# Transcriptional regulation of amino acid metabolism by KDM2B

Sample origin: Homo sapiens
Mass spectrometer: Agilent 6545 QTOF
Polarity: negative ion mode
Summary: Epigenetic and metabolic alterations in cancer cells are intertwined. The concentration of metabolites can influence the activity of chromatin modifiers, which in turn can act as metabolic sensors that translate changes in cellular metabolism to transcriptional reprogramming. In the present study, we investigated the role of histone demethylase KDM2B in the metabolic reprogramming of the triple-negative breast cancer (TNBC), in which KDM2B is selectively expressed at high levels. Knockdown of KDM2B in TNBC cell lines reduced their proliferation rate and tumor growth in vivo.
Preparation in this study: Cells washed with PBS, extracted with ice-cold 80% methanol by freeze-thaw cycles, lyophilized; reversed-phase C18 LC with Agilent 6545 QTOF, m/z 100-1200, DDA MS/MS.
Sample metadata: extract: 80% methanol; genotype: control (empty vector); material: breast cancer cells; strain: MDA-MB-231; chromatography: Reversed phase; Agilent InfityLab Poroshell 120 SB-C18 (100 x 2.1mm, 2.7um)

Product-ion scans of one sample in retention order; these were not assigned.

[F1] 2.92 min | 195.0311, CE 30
<peaks>
89.003;4.31
96.968;3.31
130.991;4.53
160.840;100.00
</peaks>

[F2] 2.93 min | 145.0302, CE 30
<peaks>
53.037;9.43
71.899;8.51
87.024;31.98
101.004;30.13
145.030;100.00
</peaks>

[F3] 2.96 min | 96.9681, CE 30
<peaks>
78.957;100.00
</peaks>

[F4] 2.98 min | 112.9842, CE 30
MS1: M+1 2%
<peaks>
68.994;100.00
70.733;5.96
112.984;4.12
</peaks>

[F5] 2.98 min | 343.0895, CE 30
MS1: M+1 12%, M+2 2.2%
<peaks>
55.920;4.42
75.007;17.05
79.016;3.68
135.029;32.06
267.075;100.00
268.075;7.30
</peaks>

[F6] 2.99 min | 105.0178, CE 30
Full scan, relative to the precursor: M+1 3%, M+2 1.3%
<peaks>
53.984;5.43
59.012;18.76
72.992;56.49
75.007;11.19
105.018;100.00
</peaks>

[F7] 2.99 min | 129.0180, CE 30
<peaks>
54.475;25.66
58.876;23.58
70.164;100.00
79.547;26.98
85.028;56.49
88.014;23.16
97.721;46.48
102.240;23.39
107.133;24.51
</peaks>

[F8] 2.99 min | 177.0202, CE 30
<peaks>
78.957;100.00
100.008;12.29
101.004;93.95
131.014;4.54
133.029;10.96
146.026;25.15
158.925;38.57
175.004;15.97
</peaks>

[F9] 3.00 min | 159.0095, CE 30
<peaks>
53.041;0.94
75.007;1.54
78.957;0.99
83.012;1.32
96.123;0.92
97.028;1.50
100.007;5.93
101.004;18.40
102.987;1.13
115.020;2.12
130.982;3.82
159.010;100.00
</peaks>

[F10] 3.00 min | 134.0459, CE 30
<peaks>
75.007;8.18
92.024;12.33
107.035;20.50
114.003;7.37
134.047;100.00
</peaks>

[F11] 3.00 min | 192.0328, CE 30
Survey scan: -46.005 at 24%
<peaks>
71.012;4.54
72.992;3.07
102.947;3.90
111.007;3.68
114.055;100.00
115.058;3.98
147.008;11.09
158.045;5.15
192.033;8.17
</peaks>

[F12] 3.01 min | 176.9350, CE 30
<peaks>
78.957;97.95
100.008;14.06
101.004;100.00
131.014;6.23
133.029;13.16
146.026;33.59
158.925;35.06
174.009;3.03
175.004;19.12
176.935;51.66
</peaks>

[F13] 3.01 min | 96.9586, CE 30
<peaks>
78.957;100.00
79.956;3.62
96.958;80.57
</peaks>

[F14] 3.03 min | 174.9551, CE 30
<peaks>
72.992;24.90
75.007;9.44
87.024;3.38
100.007;40.30
101.004;72.68
117.034;6.42
118.965;10.01
131.014;10.86
132.032;3.11
138.982;3.07
145.029;27.13
146.026;45.12
146.959;100.00
157.051;3.09
170.040;3.22
</peaks>

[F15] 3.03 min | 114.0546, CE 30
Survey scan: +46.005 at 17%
<peaks>
55.725;10.47
68.994;100.00
74.421;13.44
100.609;10.78
107.153;11.61
109.315;12.04
109.462;10.03
114.054;13.26
</peaks>

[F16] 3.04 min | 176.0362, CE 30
<peaks>
72.992;3.23
75.007;3.24
78.957;89.01
92.994;3.09
100.008;24.77
101.004;100.00
117.035;3.38
131.015;7.08
133.029;7.48
145.029;6.21
146.026;60.50
146.959;6.51
158.925;32.91
174.009;5.63
176.034;9.45
</peaks>

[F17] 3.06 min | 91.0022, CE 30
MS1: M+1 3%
<peaks>
61.006;91.16
72.992;100.00
86.873;90.29
</peaks>

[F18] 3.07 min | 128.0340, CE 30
<peaks>
54.802;39.97
72.670;54.69
74.311;37.57
76.900;37.87
99.017;40.97
100.443;40.58
120.537;41.60
128.034;100.00
</peaks>

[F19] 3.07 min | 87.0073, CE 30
<peaks>
56.765;30.44
56.990;22.62
72.939;30.18
73.756;24.19
87.007;100.00
</peaks>

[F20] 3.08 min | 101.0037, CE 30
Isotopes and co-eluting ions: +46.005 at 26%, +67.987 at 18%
<peaks>
56.904;6.54
71.974;12.89
73.028;7.13
101.004;100.00
</peaks>

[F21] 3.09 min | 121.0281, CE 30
<peaks>
72.588;6.10
121.028;100.00
</peaks>

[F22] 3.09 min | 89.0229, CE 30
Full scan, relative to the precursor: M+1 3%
<peaks>
51.936;0.87
71.012;4.81
87.007;3.90
89.023;100.00
</peaks>

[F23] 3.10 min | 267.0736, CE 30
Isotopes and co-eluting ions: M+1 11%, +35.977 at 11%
<peaks>
135.029;100.00
185.072;3.11
245.034;3.51
267.075;55.86
</peaks>

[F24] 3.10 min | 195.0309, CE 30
<peaks>
89.003;6.21
114.055;21.47
115.059;3.44
130.991;4.94
160.840;100.00
</peaks>

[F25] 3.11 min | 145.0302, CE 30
<peaks>
72.942;6.04
87.024;25.95
100.007;8.23
101.004;25.02
145.030;100.00
</peaks>

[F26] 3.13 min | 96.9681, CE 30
<peaks>
78.957;100.00
79.956;3.24
</peaks>

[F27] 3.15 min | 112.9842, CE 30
<peaks>
68.994;100.00
71.858;3.95
112.985;4.42
</peaks>

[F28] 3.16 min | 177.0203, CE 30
<peaks>
78.957;88.57
100.008;9.14
101.004;100.00
131.014;6.09
133.030;8.27
141.867;4.58
146.026;30.47
158.925;34.01
175.004;17.38
</peaks>

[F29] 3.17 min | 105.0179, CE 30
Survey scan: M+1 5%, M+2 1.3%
<peaks>
59.012;21.17
72.992;52.59
75.007;18.91
105.018;100.00
</peaks>

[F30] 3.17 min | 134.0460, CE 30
<peaks>
68.041;5.89
71.953;9.55
89.011;7.07
107.035;15.23
134.046;100.00
</peaks>

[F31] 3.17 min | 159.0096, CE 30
<peaks>
72.992;1.66
78.957;1.45
83.012;2.06
97.064;2.48
100.008;7.22
101.004;18.33
114.987;2.09
130.982;6.41
159.010;100.00
</peaks>

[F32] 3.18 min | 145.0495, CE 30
<peaks>
53.056;17.84
69.032;21.25
72.940;24.43
87.025;100.00
101.004;92.83
123.070;21.69
</peaks>

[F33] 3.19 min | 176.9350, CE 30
<peaks>
78.957;75.34
100.008;13.60
101.004;100.00
131.015;6.38
133.031;9.02
141.867;4.50
146.026;37.77
158.925;28.83
175.004;18.43
176.935;40.80
</peaks>

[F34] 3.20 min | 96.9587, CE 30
<peaks>
78.957;100.00
79.956;4.04
96.958;81.35
</peaks>

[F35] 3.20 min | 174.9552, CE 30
<peaks>
72.992;15.36
75.007;7.98
87.024;3.19
100.008;31.36
101.004;63.98
117.035;5.40
118.965;9.34
130.018;3.08
131.015;10.77
145.029;22.20
146.026;46.98
146.959;100.00
</peaks>

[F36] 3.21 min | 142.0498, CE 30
<peaks>
52.007;39.62
57.772;41.58
70.781;38.84
102.448;37.52
110.140;40.60
114.698;45.80
142.050;100.00
</peaks>

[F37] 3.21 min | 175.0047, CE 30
<peaks>
72.992;13.39
75.007;10.32
100.008;37.87
101.004;60.24
117.035;5.55
118.965;8.71
131.015;8.97
145.029;21.16
146.026;53.69
146.959;100.00
</peaks>

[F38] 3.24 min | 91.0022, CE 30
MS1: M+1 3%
<peaks>
72.257;100.00
</peaks>

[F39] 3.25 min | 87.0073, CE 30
<peaks>
53.009;17.60
58.390;24.49
62.232;18.84
71.540;23.17
87.008;100.00
</peaks>

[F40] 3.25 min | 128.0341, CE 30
<peaks>
67.558;30.42
71.483;52.69
78.954;36.91
91.473;36.25
94.677;27.95
97.721;43.99
104.580;37.89
119.773;31.08
128.034;100.00
</peaks>

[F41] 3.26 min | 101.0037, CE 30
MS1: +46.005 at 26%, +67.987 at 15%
<peaks>
55.118;7.13
64.348;7.35
71.680;10.49
101.004;100.00
</peaks>

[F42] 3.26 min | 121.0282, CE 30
<peaks>
72.938;6.90
83.369;4.45
89.527;4.40
121.028;100.00
</peaks>

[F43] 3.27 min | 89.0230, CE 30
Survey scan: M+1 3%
<peaks>
71.012;3.34
74.029;0.96
87.007;2.31
89.023;100.00
</peaks>

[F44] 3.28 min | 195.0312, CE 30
<peaks>
89.003;5.67
117.000;4.39
130.991;4.65
160.840;100.00
</peaks>

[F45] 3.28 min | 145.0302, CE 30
<peaks>
57.956;7.19
87.024;32.30
101.004;31.15
120.989;7.40
145.030;100.00
</peaks>

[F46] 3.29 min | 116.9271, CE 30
<peaks>
73.028;9.06
92.096;4.59
99.924;17.48
116.927;100.00
</peaks>

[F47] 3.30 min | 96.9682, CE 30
<peaks>
78.957;100.00
79.956;3.60
</peaks>

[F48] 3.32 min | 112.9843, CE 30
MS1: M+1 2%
<peaks>
68.994;100.00
112.984;4.17
</peaks>

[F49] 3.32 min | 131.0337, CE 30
<peaks>
50.020;33.40
50.973;30.05
63.957;32.10
87.044;100.00
</peaks>

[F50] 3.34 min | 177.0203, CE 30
<peaks>
78.957;78.91
100.008;10.44
101.004;100.00
131.015;5.74
133.030;8.73
141.867;4.43
146.026;28.10
158.925;26.95
175.004;17.69
</peaks>

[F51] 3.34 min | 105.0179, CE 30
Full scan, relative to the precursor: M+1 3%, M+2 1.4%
<peaks>
59.012;15.41
72.992;73.10
75.007;15.50
105.018;100.00
</peaks>
